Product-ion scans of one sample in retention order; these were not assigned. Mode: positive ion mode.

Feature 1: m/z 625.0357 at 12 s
strong (>30%): 622.029
medium (5-30%): 540.007 623.032
weak (<5%): 393.972 455.988 475.994 477.989 558.017

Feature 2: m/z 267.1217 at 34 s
strong (>30%): 123.081 150.079 153.043
medium (5-30%): 110.036 120.083 121.101 139.075 151.064 161.095 163.113 166.086 179.103 211.096 267.122

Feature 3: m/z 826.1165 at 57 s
strong (>30%): 622.030
medium (5-30%): 188.072 205.101 623.034 644.008
weak (<5%): 146.061 189.077 224.032 540.004

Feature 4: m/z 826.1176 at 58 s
strong (>30%): 188.072 622.030
medium (5-30%): 205.099 209.079 623.031 644.002
weak (<5%): 159.096 189.074 206.099 224.035 249.068 540.016 624.027

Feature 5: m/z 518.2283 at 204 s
strong (>30%): 176.038 229.156 309.147
medium (5-30%): 167.083 226.084 230.160 245.059 267.122 271.113 272.070 277.102 290.081 310.151 437.203

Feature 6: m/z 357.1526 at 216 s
strong (>30%): 149.072 212.039
medium (5-30%): 107.074 122.061 134.048 135.069 150.056 165.013 180.012 180.036 180.066 181.073 198.023 327.123

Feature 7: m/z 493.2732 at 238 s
strong (>30%): 475.263
medium (5-30%): 123.042 180.105 251.126 267.119 279.118 295.119 323.142 349.147 368.260 414.247 476.263 490.354 491.357

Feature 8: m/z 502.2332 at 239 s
strong (>30%): 229.155 309.147
medium (5-30%): 104.055 123.044 139.005 155.081 159.059 181.085 209.077 223.093 230.159 255.119 267.126 269.134

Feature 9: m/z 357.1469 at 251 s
strong (>30%): 253.098 271.110
medium (5-30%): 99.045 121.072 123.045 137.096 139.007 163.079 165.096 197.081 209.081 215.143 225.101 254.100

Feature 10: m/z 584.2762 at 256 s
strong (>30%): 267.078 303.099
medium (5-30%): 84.083 181.086 209.080 267.122 268.081 285.087 286.092 304.102 323.149 341.158 386.174 558.013

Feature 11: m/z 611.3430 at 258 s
strong (>30%): 345.180 470.264 486.259 611.342
medium (5-30%): 181.086 209.079 295.151 343.168 344.173 471.268 472.272 487.262 608.320 609.331

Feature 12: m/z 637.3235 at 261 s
strong (>30%): 343.166 344.174 637.323
medium (5-30%): 345.177 469.258 470.263 512.240 513.242
weak (<5%): 333.064 346.180 468.248

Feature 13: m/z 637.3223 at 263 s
strong (>30%): 343.166 344.174 637.323
medium (5-30%): 345.178 469.257 512.241 513.243
weak (<5%): 329.154 346.178 470.261 510.220

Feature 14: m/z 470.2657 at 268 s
strong (>30%): 345.182 470.265
medium (5-30%): 166.088 180.104 344.174 346.185
weak (<5%): 126.092 272.153 285.161 347.187

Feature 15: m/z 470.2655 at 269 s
strong (>30%): 345.182 470.264
medium (5-30%): 126.092 166.087 344.174 346.187
weak (<5%): 110.071 156.077 180.102 209.080 272.152 285.162 347.189 468.306

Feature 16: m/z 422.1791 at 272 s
strong (>30%): 151.056 167.051 207.092 422.178
medium (5-30%): 123.060 139.056 180.082 205.075 206.085 208.096 235.098 295.142
weak (<5%): 168.055 404.168

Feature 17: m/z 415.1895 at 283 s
strong (>30%): 225.103 299.140 343.130
medium (5-30%): 209.080 226.101 255.123 267.114 269.095 283.111 300.142 311.105 344.131 413.317
weak (<5%): 123.083

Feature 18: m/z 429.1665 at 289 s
strong (>30%): 299.140 343.129
medium (5-30%): 225.104 267.115 300.144 344.134
weak (<5%): 128.072 226.106 257.129 269.091 283.110 311.103 345.135

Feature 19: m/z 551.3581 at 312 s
strong (>30%): 300.184 301.192 426.276 551.359
medium (5-30%): 299.177 302.198 425.266 427.279 549.345
weak (<5%): 123.043 126.092 295.227 424.262 428.283

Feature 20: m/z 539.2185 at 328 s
strong (>30%): 192.082 207.093 225.102 235.099 237.113 323.139
medium (5-30%): 171.069 194.096 209.080 293.134 295.118 295.153 305.130 333.132

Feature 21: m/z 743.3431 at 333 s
strong (>30%): 180.103 207.093
medium (5-30%): 123.081 181.107 192.081 196.098 235.098 305.184 375.139 377.138 403.144 405.141 421.156 439.167

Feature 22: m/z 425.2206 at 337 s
strong (>30%): 130.066 207.092
medium (5-30%): 131.068 168.102 171.069 180.082 180.099 181.083 190.066 192.081 206.085 208.095 235.101
weak (<5%): 193.089

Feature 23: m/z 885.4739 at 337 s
strong (>30%): 207.094 235.098 236.102 437.151 439.148 443.242
medium (5-30%): 123.042 197.081 208.094 413.186 438.155 440.148 511.257 883.443

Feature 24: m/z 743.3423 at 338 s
strong (>30%): 180.103 207.093 235.099 439.166
medium (5-30%): 181.105 305.185 377.130 385.180 386.181 414.192 421.153 440.165 441.161 539.276

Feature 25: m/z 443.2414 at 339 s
strong (>30%): 180.082 181.085 191.070 207.091 208.095
medium (5-30%): 178.076 179.083 190.066 192.073 193.073 206.083 209.097 235.098 236.100

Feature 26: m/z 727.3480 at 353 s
strong (>30%): 180.103 207.094
medium (5-30%): 181.105 192.082 235.097 377.155 405.160 423.171 425.170
weak (<5%): 137.059 209.079 305.184 341.177 379.150

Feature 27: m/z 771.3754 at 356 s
strong (>30%): 224.129
medium (5-30%): 123.043 137.058 181.083 192.081 196.101 207.092 209.080 225.131 237.109 283.116 349.211 423.166 424.170

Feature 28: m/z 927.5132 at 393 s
strong (>30%): 371.139 456.228 484.222 583.293
medium (5-30%): 143.119 171.113 203.140 209.080 274.087 359.230 372.141 584.297 723.351 812.393

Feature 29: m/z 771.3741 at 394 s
strong (>30%): 224.129
medium (5-30%): 123.043 137.058 181.085 207.093 209.077 225.133 349.212 377.157 405.160 406.161 407.159
weak (<5%): 196.098 255.121

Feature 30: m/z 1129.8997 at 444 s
strong (>30%): 359.295
medium (5-30%): 341.285 360.299
weak (<5%): 149.133 163.149 169.123 195.139 209.155 223.170 249.186 263.201 323.274 342.288 361.302

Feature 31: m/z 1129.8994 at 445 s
strong (>30%): 359.295
medium (5-30%): 323.275 341.285 360.299
weak (<5%): 149.134 163.149 169.124 195.139 209.155 245.229 249.186 263.202 342.289 361.302

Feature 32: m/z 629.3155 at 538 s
strong (>30%): 123.043 123.080 137.057 181.085 197.078 209.081 237.111 255.120 267.123 313.163 323.147 325.161 329.158 341.157

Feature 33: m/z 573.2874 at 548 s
strong (>30%): 123.043 123.081 137.059 181.085 183.063 195.100 197.079 223.095 237.111 255.119 267.121 295.154 313.166 329.157

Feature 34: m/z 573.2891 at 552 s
strong (>30%): 123.042 123.081 137.058 181.083 195.101 197.079 237.111 255.122 329.157
medium (5-30%): 97.065 139.074 253.103 295.155 571.430

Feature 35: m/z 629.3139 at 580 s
strong (>30%): 123.042 123.080 181.083 197.079 209.079 237.110 255.121 295.151 311.148 313.164 329.158 341.159
medium (5-30%): 137.059 195.099

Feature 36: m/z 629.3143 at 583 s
strong (>30%): 123.042 137.058 181.084 197.080 209.080 223.094 255.122 313.165 323.147 329.159 341.158
medium (5-30%): 183.063 237.110 369.190

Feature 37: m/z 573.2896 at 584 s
strong (>30%): 123.043 123.082 137.058 179.069 181.084 195.101 197.078 211.094 255.120 267.123 311.147 313.164 329.158 571.466

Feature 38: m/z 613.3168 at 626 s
strong (>30%): 123.042 123.082 137.058 181.084 195.100 197.079 209.080 237.111 255.121 295.152 311.149 313.162 329.158 341.158

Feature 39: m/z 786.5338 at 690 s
strong (>30%): 124.088 495.267 551.330 607.391 663.456
medium (5-30%): 123.083 209.078 255.121 385.181 439.203 496.271 552.334 608.395 664.458

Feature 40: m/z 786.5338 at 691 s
strong (>30%): 124.088 495.267 551.328 607.390 663.453
medium (5-30%): 123.082 125.090 496.272 552.333 553.337 608.394 664.454 665.461
weak (<5%): 255.121

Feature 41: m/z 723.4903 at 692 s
strong (>30%): 495.267 551.329 552.332 607.391 608.395 663.454
medium (5-30%): 439.203 496.270 497.275 553.335 609.397 664.457 685.438 686.440

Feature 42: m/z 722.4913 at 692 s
strong (>30%): 495.267 496.270 551.329 552.333 607.392 608.396 663.454
medium (5-30%): 439.204 497.274 553.335 609.400 664.456 665.462 685.435

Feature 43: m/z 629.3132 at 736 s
strong (>30%): 123.042 181.084 197.081 209.080 255.122 313.161 329.158
medium (5-30%): 137.058 183.064 195.100 237.109 311.149 323.149 341.159

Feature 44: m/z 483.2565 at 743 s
strong (>30%): 123.043 124.088 179.106 181.085 193.085 195.100 209.080 223.095 235.131 237.112 251.127 255.122 481.240 483.259

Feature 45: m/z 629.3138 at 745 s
strong (>30%): 123.042 137.058 181.085 183.062 197.079 209.080 255.121 267.121 311.148 313.165 323.148 329.158
medium (5-30%): 325.163 327.142

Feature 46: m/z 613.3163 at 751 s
strong (>30%): 123.042 137.058 181.084 183.064 193.085 195.101 197.079 209.080 223.094 237.113 255.121 311.151 313.162 329.159

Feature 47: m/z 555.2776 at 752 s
strong (>30%): 123.042 137.059 181.086 193.086 195.101 197.079 209.080 223.097 235.131 237.112 251.125 267.121 311.148
medium (5-30%): 255.120

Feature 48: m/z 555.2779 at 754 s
strong (>30%): 123.042 137.058 181.084 195.101 197.081 209.079 223.094 235.132 237.109 251.127 253.103 267.120 295.155 555.275

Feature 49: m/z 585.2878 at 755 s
strong (>30%): 123.042 137.059 181.084 183.064 197.081 209.079 255.122 295.152 329.158
medium (5-30%): 177.091 237.111 313.164 323.148 341.159

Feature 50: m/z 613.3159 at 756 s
strong (>30%): 123.042 181.085 195.101 197.079 209.079 223.095 237.109 255.121 295.153 309.134 311.148 313.163 329.158 341.158

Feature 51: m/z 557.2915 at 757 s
strong (>30%): 123.043 137.059 181.084 195.101 197.080 209.080 237.111 255.121 295.152 311.150 313.163 329.157 555.275 557.292

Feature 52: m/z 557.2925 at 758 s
strong (>30%): 123.043 137.058 181.085 183.063 195.102 197.079 209.079 237.111 253.105 255.121 267.122 295.154 311.147 555.285

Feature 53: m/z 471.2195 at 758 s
strong (>30%): 123.043 181.087 193.086 209.080 223.094 255.122 267.122
medium (5-30%): 137.058 163.074 195.101 197.079 207.099 281.138 469.241

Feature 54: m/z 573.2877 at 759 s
strong (>30%): 123.042 137.058 181.084 183.063 195.100 197.080 209.079 237.112 255.122 313.162 329.158
medium (5-30%): 179.069 571.301 573.292

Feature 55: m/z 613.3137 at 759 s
strong (>30%): 123.043 137.057 181.084 195.102 197.078 209.079 223.096 237.109 255.121 311.146 313.165 329.157 341.155 613.321

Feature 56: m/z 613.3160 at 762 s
strong (>30%): 123.043 137.058 181.084 183.063 195.100 197.078 209.080 223.097 237.110 255.121 295.152 311.147 313.163 329.158

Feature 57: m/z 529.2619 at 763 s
strong (>30%): 123.042 137.057 179.069 181.085 195.100 197.079 209.079 223.096 237.109 253.106 255.124 267.122 329.158 529.263

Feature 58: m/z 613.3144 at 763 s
strong (>30%): 123.042 137.059 181.085 183.064 193.084 197.080 209.080 237.112 255.122 295.154 311.147 313.163 329.159 341.159

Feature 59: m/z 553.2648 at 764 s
strong (>30%): 123.042 137.058 181.085 197.078 251.127 267.122 550.631 551.630
medium (5-30%): 193.085 209.078 235.129 237.111 295.154 551.355

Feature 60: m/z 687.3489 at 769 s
strong (>30%): 123.044 137.058 181.085 195.100 197.079 209.080 237.112 255.121 329.157 341.159 369.188 383.168 385.186 685.434

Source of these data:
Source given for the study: Homo sapiens
Acquired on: maXis
Method: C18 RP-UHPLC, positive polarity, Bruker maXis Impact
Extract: ethanol
Data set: CIAO C18-LC-MS/MS Positive Polarity
